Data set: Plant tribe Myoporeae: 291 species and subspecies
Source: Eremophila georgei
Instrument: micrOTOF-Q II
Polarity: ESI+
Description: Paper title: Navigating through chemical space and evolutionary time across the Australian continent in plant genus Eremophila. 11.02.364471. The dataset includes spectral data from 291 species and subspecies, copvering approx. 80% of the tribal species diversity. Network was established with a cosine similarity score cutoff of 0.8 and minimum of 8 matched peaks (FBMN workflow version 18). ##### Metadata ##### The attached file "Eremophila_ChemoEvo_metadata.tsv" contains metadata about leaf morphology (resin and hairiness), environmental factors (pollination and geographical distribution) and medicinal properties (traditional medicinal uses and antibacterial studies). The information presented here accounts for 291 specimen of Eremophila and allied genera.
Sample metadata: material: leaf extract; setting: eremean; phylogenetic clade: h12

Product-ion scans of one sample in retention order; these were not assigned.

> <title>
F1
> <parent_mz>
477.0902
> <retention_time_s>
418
ProductMz,int
301.071,1000
302.072,183
163.039,117
325.085,37
303.065,36
149.091,28
286.040,28
181.051,20
END

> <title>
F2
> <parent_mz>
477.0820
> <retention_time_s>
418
ProductMz,int
301.070,1000
302.078,242
163.042,138
325.092,51
147.046,38
135.053,34
94.089,32
303.122,29
127.036,28
303.073,26
END

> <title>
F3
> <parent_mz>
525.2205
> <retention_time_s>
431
ProductMz,int
179.073,1000
121.102,383
149.098,263
165.054,218
311.153,213
167.116,203
180.078,181
197.085,164
151.074,125
93.070,112
147.043,109
329.152,95
165.083,92
161.062,85
166.058,71
179.132,66
108.091,65
107.088,64
251.148,59
145.048,54
245.123,54
85.028,53
122.113,53
293.159,52
131.059,51
135.077,50
312.132,50
END

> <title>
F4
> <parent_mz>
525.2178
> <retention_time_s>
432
ProductMz,int
179.070,1000
121.101,347
165.058,219
197.084,193
311.151,187
180.073,171
167.106,146
149.096,140
293.132,135
161.062,125
147.043,114
93.069,88
151.078,82
166.057,82
109.065,79
162.060,69
198.092,59
135.092,44
139.110,43
122.106,38
161.096,37
177.053,37
109.030,37
312.146,36
305.108,35
131.087,33
167.054,33
83.048,32
END

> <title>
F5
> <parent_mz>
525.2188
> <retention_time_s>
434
ProductMz,int
179.070,1000
197.081,355
165.053,300
149.096,214
121.100,212
147.043,181
161.061,153
180.073,145
166.057,105
93.066,101
151.075,92
311.163,81
198.081,80
79.056,67
167.112,58
168.109,47
145.050,45
150.100,40
119.083,39
162.064,34
133.067,34
292.128,32
255.183,30
91.060,28
191.103,27
109.055,27
163.064,27
94.072,26
END

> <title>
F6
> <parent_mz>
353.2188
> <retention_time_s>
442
ProductMz,int
299.201,1000
171.118,572
215.109,429
253.198,313
143.085,284
145.101,253
183.115,240
281.192,235
225.126,234
197.131,224
189.093,216
129.068,209
229.120,197
300.204,195
81.070,190
157.098,177
175.075,160
217.122,149
69.069,141
95.087,138
172.118,131
243.136,129
85.066,123
159.114,122
185.130,122
155.085,121
197.094,121
171.083,112
END

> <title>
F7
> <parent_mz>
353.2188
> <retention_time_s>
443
ProductMz,int
299.202,1000
171.117,670
215.109,488
253.195,390
183.116,330
143.085,306
281.190,288
300.206,274
243.138,272
197.129,265
129.071,262
271.204,237
145.100,220
189.091,193
169.102,164
185.132,163
217.126,158
225.132,156
173.058,154
155.086,152
171.080,146
211.109,145
157.063,144
117.069,143
213.158,141
81.069,140
85.066,130
229.126,125
END

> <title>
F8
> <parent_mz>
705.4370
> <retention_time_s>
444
ProductMz,int
299.201,1000
353.233,626
317.209,311
300.205,238
354.235,181
318.204,57
255.211,50
301.205,47
281.206,45
163.038,38
301.272,34
271.210,33
189.101,31
235.147,29
289.246,28
257.170,26
355.228,26
289.212,25
215.104,23
248.155,23
317.317,23
253.203,23
191.109,22
336.254,21
544.758,21
307.150,20
END

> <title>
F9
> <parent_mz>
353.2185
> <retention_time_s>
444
ProductMz,int
299.199,1000
171.117,501
145.099,305
197.131,291
189.090,289
215.106,249
183.123,197
129.071,194
281.190,192
185.132,187
253.193,174
143.088,171
69.069,163
229.121,162
213.166,157
271.205,156
300.201,153
169.098,153
117.072,148
225.130,148
217.125,133
85.065,132
157.099,125
243.137,123
197.099,120
141.071,119
223.145,109
81.069,105
END

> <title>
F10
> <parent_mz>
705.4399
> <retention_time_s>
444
ProductMz,int
299.200,1000
353.235,762
317.216,257
354.235,201
300.204,131
318.218,85
271.213,48
281.208,43
255.214,32
217.116,29
171.080,26
243.137,26
353.379,26
177.051,24
289.215,22
253.183,22
171.116,21
215.105,21
141.063,20
355.245,19
END

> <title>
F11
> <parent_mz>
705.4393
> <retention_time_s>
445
ProductMz,int
299.200,1000
353.235,628
300.203,280
317.208,196
354.234,175
318.212,66
335.226,54
255.210,46
253.196,41
299.314,35
219.150,33
199.116,32
301.205,32
355.242,29
229.242,28
171.116,27
211.150,26
163.050,24
281.201,23
336.241,22
131.082,21
135.108,21
271.211,21
END

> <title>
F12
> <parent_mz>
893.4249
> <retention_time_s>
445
ProductMz,int
353.230,1000
299.198,576
354.242,168
317.213,163
300.213,85
335.223,72
300.251,59
318.217,58
361.156,58
380.174,56
271.204,56
171.120,49
355.234,43
281.178,42
334.245,40
379.186,39
223.143,37
343.150,36
466.664,36
255.215,34
318.281,34
265.107,31
177.057,29
317.291,29
END

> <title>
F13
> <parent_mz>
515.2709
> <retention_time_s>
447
ProductMz,int
191.105,1000
299.204,344
317.209,185
192.115,128
281.193,106
215.104,72
217.126,58
127.111,56
300.211,50
253.188,49
201.126,49
163.049,42
335.246,40
318.211,39
336.233,39
318.245,37
189.087,36
99.044,34
197.133,32
225.165,31
END

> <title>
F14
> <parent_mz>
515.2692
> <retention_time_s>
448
ProductMz,int
191.107,1000
299.204,534
317.213,234
192.106,156
300.204,147
189.090,78
318.227,74
243.139,55
217.120,52
281.182,51
171.124,48
81.068,47
271.204,38
173.099,38
282.185,38
335.227,38
91.053,37
253.213,34
127.108,33
85.028,31
177.054,28
123.147,28
99.081,27
229.171,27
197.142,26
201.123,26
END

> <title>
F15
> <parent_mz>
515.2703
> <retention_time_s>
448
ProductMz,int
191.107,1000
299.201,526
317.209,222
192.111,171
300.208,76
318.222,60
281.190,54
189.092,46
217.116,42
171.114,36
271.214,36
145.099,33
215.108,31
99.077,29
253.197,29
173.130,28
109.100,27
85.066,27
163.040,25
199.105,24
193.113,23
229.170,22
121.112,21
213.933,21
137.127,19
335.218,19
353.266,19
127.112,18
END

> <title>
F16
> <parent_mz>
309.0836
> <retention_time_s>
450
ProductMz,int
163.039,1000
135.044,128
164.043,118
145.028,109
149.095,91
89.038,54
117.033,42
121.102,41
93.069,30
83.051,29
123.040,20
129.053,20
147.043,18
151.110,17
220.119,17
END

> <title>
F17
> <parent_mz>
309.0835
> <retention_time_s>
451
ProductMz,int
163.038,1000
164.042,131
145.028,106
135.044,100
149.099,55
121.097,40
117.040,38
69.034,37
93.068,37
123.117,29
127.036,26
227.139,25
89.038,25
146.038,20
165.042,20
91.053,20
END

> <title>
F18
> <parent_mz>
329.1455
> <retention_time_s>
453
ProductMz,int
149.094,1000
81.068,192
167.106,159
150.102,136
121.105,113
91.061,87
93.069,83
97.037,83
79.053,77
111.043,74
293.142,73
273.158,67
127.040,62
165.116,59
174.158,59
173.126,55
71.049,50
227.104,50
81.031,48
END

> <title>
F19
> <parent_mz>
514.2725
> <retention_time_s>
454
ProductMz,int
191.107,1000
99.045,702
299.201,266
317.212,172
192.113,107
161.088,76
249.136,70
85.067,64
217.158,62
105.067,61
300.203,61
173.117,56
189.089,56
335.223,55
117.056,53
193.111,53
145.042,52
347.168,52
127.115,50
135.115,48
215.127,48
309.273,47
318.221,46
END

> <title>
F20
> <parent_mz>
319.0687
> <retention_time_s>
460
ProductMz,int
153.020,1000
193.049,938
133.029,632
111.007,208
217.051,193
179.032,137
161.023,132
194.054,112
154.021,106
139.038,93
301.074,87
134.029,82
81.064,75
68.995,73
126.036,63
180.045,57
135.044,49
165.055,47
209.128,47
265.073,45
191.071,44
303.053,43
149.056,42
167.097,42
191.180,41
286.050,40
155.016,39
167.075,38
END

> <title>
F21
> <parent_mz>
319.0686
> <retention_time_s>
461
ProductMz,int
153.019,1000
193.050,865
133.029,562
179.034,222
161.023,162
111.009,124
217.052,100
134.033,96
154.023,66
194.054,62
166.025,55
277.065,53
191.073,51
286.051,46
133.076,43
199.153,35
151.039,34
139.034,33
93.082,30
167.069,30
218.053,29
162.029,29
178.029,29
301.069,28
302.071,27
152.051,26
107.063,24
81.037,22
END

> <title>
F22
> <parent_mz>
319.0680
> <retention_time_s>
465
ProductMz,int
153.018,1000
193.050,889
133.028,706
179.034,226
217.049,182
111.007,155
161.024,144
194.053,133
134.031,106
191.071,81
166.026,69
154.023,54
167.071,45
178.027,40
303.047,31
286.052,31
259.057,31
301.069,30
304.051,30
139.043,29
155.025,27
218.056,27
283.068,25
135.041,25
151.041,24
161.074,22
199.147,20
162.028,20
END

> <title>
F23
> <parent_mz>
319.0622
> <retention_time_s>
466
ProductMz,int
153.019,1000
193.050,956
133.029,727
161.025,185
179.035,182
217.049,154
111.009,120
194.052,76
301.072,67
154.020,58
191.069,54
139.037,50
166.024,50
134.033,48
303.059,47
151.038,47
178.026,44
167.071,37
123.042,33
259.061,33
154.050,29
141.054,28
231.070,28
165.059,27
189.052,24
277.072,23
112.011,22
69.000,22
END

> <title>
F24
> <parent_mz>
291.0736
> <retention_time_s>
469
ProductMz,int
163.038,1000
135.043,228
145.031,104
164.041,65
117.033,52
89.041,38
99.075,33
107.049,31
136.045,30
END

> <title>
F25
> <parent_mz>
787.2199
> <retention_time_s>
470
ProductMz,int
309.098,1000
291.086,289
310.104,192
163.040,122
292.089,94
311.103,50
309.208,40
769.280,34
309.274,26
205.083,24
123.044,23
771.324,23
615.249,21
END

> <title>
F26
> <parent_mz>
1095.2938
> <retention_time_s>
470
ProductMz,int
309.095,1000
291.085,218
310.098,166
292.087,44
311.092,41
617.188,34
308.204,24
END

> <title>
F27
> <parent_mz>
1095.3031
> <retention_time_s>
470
ProductMz,int
309.100,1000
291.087,223
310.094,104
617.185,61
163.042,53
292.095,37
311.100,36
619.796,29
310.175,25
292.140,22
END

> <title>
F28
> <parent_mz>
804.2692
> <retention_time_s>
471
ProductMz,int
309.098,1000
291.086,417
310.103,137
292.090,80
311.098,69
71.055,52
422.239,51
163.043,50
END

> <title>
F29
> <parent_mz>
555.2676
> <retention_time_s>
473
ProductMz,int
149.098,1000
167.107,798
311.152,748
329.163,471
227.132,259
312.152,210
81.068,201
209.116,148
85.065,126
168.111,109
150.104,107
121.102,98
330.165,97
293.151,90
127.040,89
191.107,82
139.117,76
181.086,68
111.057,63
77.067,53
121.073,51
END

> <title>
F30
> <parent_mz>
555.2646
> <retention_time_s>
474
ProductMz,int
149.097,1000
311.152,714
167.107,543
329.158,392
227.128,226
312.149,169
81.070,123
330.162,120
293.139,111
209.119,92
168.106,90
150.102,84
228.125,84
121.101,75
312.202,48
111.045,44
127.038,41
275.126,38
121.059,36
191.106,36
93.070,34
294.129,31
END
